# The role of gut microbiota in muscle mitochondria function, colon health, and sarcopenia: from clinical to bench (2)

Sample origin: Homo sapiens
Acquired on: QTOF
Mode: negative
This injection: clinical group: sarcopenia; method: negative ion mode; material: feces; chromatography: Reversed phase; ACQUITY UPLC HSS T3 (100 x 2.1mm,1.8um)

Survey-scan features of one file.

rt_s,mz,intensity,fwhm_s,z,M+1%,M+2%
224,579.149,2.7e3,4,1,28,-
226,468.245,3.1e3,3,1,24,-
226,217.003,2.2e3,14,-,-,-
226,206.082,4.5e3,3,1,16,-
227,311.150,5.0e3,3,1,12,-
227,379.139,1.9e3,3,1,18,-
228,219.846,5.3e3,14,-,-,-
229,707.181,2.0e3,3,1,37,-
230,255.822,3.6e3,15,-,-,-
230,163.040,1.8e3,3,-,-,-
231,257.819,3.4e3,49,-,-,-
231,221.844,3.0e3,15,-,-,-
231,283.155,2.3e3,3,-,-,-
232,195.067,3.2e3,2,1,14,-
233,248.092,1.8e3,3,-,-,-
233,186.114,1.7e3,3,-,-,-
236,195.811,1.1e4,96,-,-,-
236,160.842,1.1e4,31,-,-,-
236,455.982,3.1e3,4,1,23,75
236,250.033,2.8e3,3,-,-,-
236,285.005,1.7e3,4,-,-,-
237,165.057,8.1e5,3,1,7,-
237,331.119,1.2e5,2,1,13,1
237,121.067,9.0e4,3,1,5,-
237,119.051,3.0e4,3,1,6,-
237,325.897,1.9e4,3,1,8,94
237,197.808,1.3e4,64,-,-,-
237,106.043,1.3e4,3,1,9,-
237,162.839,9.2e3,15,-,-,-
237,199.805,5.9e3,97,-,-,-
237,329.102,5.7e3,3,1,19,-
237,353.100,5.5e3,3,1,18,-
237,210.041,4.8e3,3,1,9,-
237,329.891,4.4e3,3,1,11,10
237,164.836,2.8e3,5,-,-,-
237,309.134,2.5e3,6,1,21,-
237,535.127,1.8e3,2,1,25,-
237,223.014,1.7e3,4,-,-,-
239,487.198,3.4e5,3,1,23,2
239,523.173,1.9e4,3,1,19,26
239,975.399,1.3e4,2,1,42,10
239,347.185,5.9e3,3,1,22,-
239,648.037,5.0e3,3,1,29,103
239,585.164,4.1e3,3,1,26,10
239,572.173,2.2e3,3,1,28,-
239,550.192,3.6e4,2,1,20,3
240,98.067,8.0e4,3,1,4,-
240,156.072,5.8e4,3,1,6,1
240,112.082,5.2e3,3,-,-,-
241,97.060,2.8e3,3,-,-,-
241,316.913,1.7e3,3,-,-,-
241,155.065,1.7e3,4,-,-,-
241,318.910,1.6e3,3,-,-,-
242,301.147,4.0e3,3,1,18,-
244,423.118,1.8e3,3,1,22,-
245,204.067,6.8e4,3,1,8,1
245,220.061,1.3e4,3,1,10,-
245,158.061,6.7e3,3,1,12,-
245,144.045,6.1e3,4,1,11,-
245,128.051,2.5e3,4,-,-,-
245,328.930,2.3e3,4,-,-,-
245,249.051,1.9e3,4,-,-,-
245,146.062,1.8e3,4,-,-,-
245,174.056,1.6e3,4,-,-,-
245,507.222,8.1e3,3,1,23,-
245,186.114,2.0e3,3,-,-,-
246,303.051,3.8e4,3,1,10,-
246,301.035,3.8e3,4,1,20,-
246,181.015,2.3e3,3,-,-,-
246,285.040,1.8e3,4,1,20,-
247,101.061,1.2e4,3,1,5,-
249,707.148,2.3e3,3,1,29,-
250,609.182,2.8e4,3,1,20,4
250,645.158,1.0e4,3,1,24,26
250,672.176,9.7e3,3,1,23,6
250,301.071,2.1e3,3,-,-,-
252,141.868,2.3e3,38,-,-,-
253,523.326,6.4e3,3,1,24,-
253,499.282,4.4e3,3,1,22,26
253,526.301,4.0e3,3,1,26,-
254,363.180,4.2e3,3,1,21,-
254,319.191,1.6e3,3,-,-,-
257,101.061,1.5e4,3,1,4,-
257,143.865,1.7e3,38,-,-,-
257,165.041,2.4e3,3,-,-,-
257,289.905,2.0e3,3,1,17,79
260,165.072,2.1e4,3,1,9,-
260,121.082,1.5e4,3,1,7,-
261,220.098,2.7e3,3,-,-,-
263,265.108,2.9e3,3,1,15,-
264,361.128,4.9e3,3,1,17,-
264,157.087,2.4e3,25,-,-,-
265,235.000,2.2e4,3,1,10,7
265,278.990,2.1e4,3,1,12,6
265,174.997,5.0e3,3,1,8,-
265,150.002,2.3e3,3,-,-,-
265,187.098,4.6e3,3,1,10,-
269,489.212,2.7e4,3,1,19,3
269,552.207,2.2e3,3,1,27,-
269,235.139,5.3e3,3,1,14,-
